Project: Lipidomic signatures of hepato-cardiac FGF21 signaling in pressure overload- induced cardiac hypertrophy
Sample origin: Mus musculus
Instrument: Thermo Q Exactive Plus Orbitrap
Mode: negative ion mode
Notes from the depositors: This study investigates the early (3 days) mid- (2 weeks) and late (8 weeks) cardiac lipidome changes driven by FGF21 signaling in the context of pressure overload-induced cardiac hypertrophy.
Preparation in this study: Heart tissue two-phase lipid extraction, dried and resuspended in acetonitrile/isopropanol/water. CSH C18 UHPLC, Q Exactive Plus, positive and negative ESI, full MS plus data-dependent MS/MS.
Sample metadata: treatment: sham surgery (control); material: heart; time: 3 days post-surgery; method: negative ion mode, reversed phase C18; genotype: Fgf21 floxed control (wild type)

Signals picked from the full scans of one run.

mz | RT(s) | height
573.037 | 443 | 7.2e4
293.006 | 443 | 6.5e4
657.057 | 443 | 6.5e4
688.493 | 444 | 1.5e5
262.995 | 444 | 1.1e5
665.044 | 444 | 9.5e4
252.990 | 444 | 8.3e4
297.163 | 444 | 8.2e4
182.986 | 444 | 7.2e4
547.058 | 444 | 7.0e4
194.923 | 444 | 6.6e4
230.988 | 444 | 6.4e4
559.022 | 444 | 6.4e4
649.032 | 444 | 6.2e4
465.055 | 444 | 6.2e4
696.498 | 445 | 1.8e5
259.001 | 445 | 1.4e5
271.001 | 445 | 7.9e4
623.035 | 445 | 7.0e4
675.047 | 445 | 6.9e4
375.009 | 445 | 6.7e4
605.043 | 445 | 6.5e4
421.012 | 445 | 6.3e4
708.498 | 446 | 1.5e5
371.015 | 446 | 8.4e4
455.014 | 446 | 7.0e4
205.009 | 447 | 8.2e4
551.034 | 447 | 8.1e4
805.524 | 447 | 8.1e4
689.496 | 447 | 7.9e4
359.014 | 447 | 6.3e4
763.589 | 447 | 1.1e5
319.003 | 447 | 1.1e5
300.992 | 447 | 9.5e4
220.984 | 447 | 7.7e4
523.040 | 447 | 7.7e4
697.502 | 447 | 7.4e4
535.022 | 447 | 7.3e4
230.988 | 447 | 7.3e4
212.997 | 448 | 9.5e4
